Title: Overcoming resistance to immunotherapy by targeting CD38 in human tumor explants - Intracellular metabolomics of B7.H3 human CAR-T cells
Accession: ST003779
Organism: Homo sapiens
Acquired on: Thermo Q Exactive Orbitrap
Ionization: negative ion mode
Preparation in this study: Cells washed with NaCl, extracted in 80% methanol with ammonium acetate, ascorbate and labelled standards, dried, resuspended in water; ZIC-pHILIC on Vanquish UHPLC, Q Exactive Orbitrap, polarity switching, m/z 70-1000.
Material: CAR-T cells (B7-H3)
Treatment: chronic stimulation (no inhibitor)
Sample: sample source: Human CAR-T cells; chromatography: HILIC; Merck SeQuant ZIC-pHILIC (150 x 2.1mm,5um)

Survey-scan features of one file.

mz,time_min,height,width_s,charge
176.046,3.94,3.4e5,5,-
196.062,3.94,3.3e5,5,-
203.057,3.94,3.1e5,5,-
188.057,3.94,2.7e5,5,-
237.089,3.94,2.7e5,5,-
339.083,3.94,2.6e5,49,-
117.019,3.96,4.8e5,15,-
258.061,3.96,4.4e5,43,-
277.056,3.96,2.7e5,21,-
192.033,4.02,9.6e5,30,-
194.045,4.02,8.4e5,26,-
597.168,4.02,2.5e5,21,-
108.033,4.04,1.9e5,30,-
241.046,4.06,6.8e5,27,1
124.051,4.10,1.8e6,5,-
137.035,4.10,1.8e6,5,-
150.067,4.10,1.8e6,5,-
111.020,4.10,1.6e6,5,-
152.046,4.10,1.6e6,5,-
82.041,4.10,1.6e6,5,-
108.020,4.10,1.6e6,5,-
97.040,4.10,1.5e6,5,-
118.041,4.10,1.5e6,5,-
133.052,4.10,1.5e6,5,-
120.056,4.10,1.5e6,5,-
110.036,4.10,1.5e6,5,-
179.057,4.10,1.4e6,7,-
149.047,4.10,1.3e6,5,-
164.046,4.10,1.3e6,5,-
162.067,4.10,1.3e6,5,-
147.067,4.10,1.3e6,5,-
166.062,4.10,1.3e6,6,-
161.047,4.10,1.3e6,5,-
170.046,4.10,1.3e6,29,1
171.067,4.10,1.3e6,5,-
113.035,4.10,1.3e6,5,-
98.025,4.10,1.3e6,5,-
189.078,4.10,1.3e6,5,-
157.052,4.10,1.3e6,5,-
159.067,4.10,1.2e6,5,-
138.067,4.10,1.2e6,5,-
177.078,4.10,1.2e6,5,-
202.073,4.10,1.2e6,5,-
135.067,4.10,1.1e6,3,-
92.025,4.10,1.1e6,5,-
133.040,4.10,1.1e6,29,-
191.057,4.10,1.0e6,5,-
123.020,4.10,9.9e5,5,-
150.031,4.10,9.7e5,5,-
187.062,4.10,9.7e5,5,-
99.020,4.10,9.5e5,5,-
81.046,4.10,9.5e5,5,-
105.046,4.10,9.4e5,5,-
178.062,4.10,8.9e5,5,-
130.041,4.10,8.8e5,5,-
119.025,4.10,8.7e5,5,-
127.051,4.10,8.7e5,7,-
146.036,4.10,8.2e5,5,-
232.924,4.10,8.1e5,5,-
160.063,4.10,7.9e5,6,-
111.056,4.10,7.9e5,5,-
186.078,4.10,7.7e5,6,-
160.051,4.10,7.6e5,5,-
173.047,4.10,7.6e5,5,-
154.062,4.10,7.5e5,5,-
172.063,4.10,7.2e5,5,-
216.089,4.10,7.1e5,6,-
190.073,4.10,6.8e5,6,-
176.046,4.10,6.8e5,5,-
149.035,4.10,6.7e5,5,-
155.046,4.10,6.7e5,8,-
214.073,4.10,6.6e5,5,-
108.056,4.10,6.6e5,5,-
93.009,4.10,6.6e5,5,-
198.078,4.10,6.5e5,5,-
96.009,4.10,6.5e5,5,-
184.062,4.10,6.4e5,5,-
112.040,4.10,6.4e5,5,-
120.020,4.10,6.3e5,5,-
173.083,4.10,6.3e5,5,-
134.072,4.10,6.1e5,6,-
114.019,4.10,5.9e5,5,-
177.041,4.10,5.8e5,5,-
203.057,4.10,5.8e5,6,-
225.089,4.10,5.8e5,5,-
188.057,4.10,5.7e5,5,-
201.078,4.10,5.6e5,5,-
144.056,4.10,5.6e5,5,-
218.068,4.10,5.6e5,7,-
162.031,4.10,5.5e5,5,-
90.010,4.10,5.4e5,5,-
146.072,4.10,5.3e5,5,-
200.094,4.10,5.3e5,6,-
135.020,4.10,5.2e5,6,-
115.051,4.10,5.2e5,5,-
164.083,4.10,4.9e5,6,-
94.030,4.10,4.9e5,5,-
228.089,4.10,4.8e5,8,-
86.025,4.10,4.7e5,5,-
159.031,4.10,4.6e5,5,-
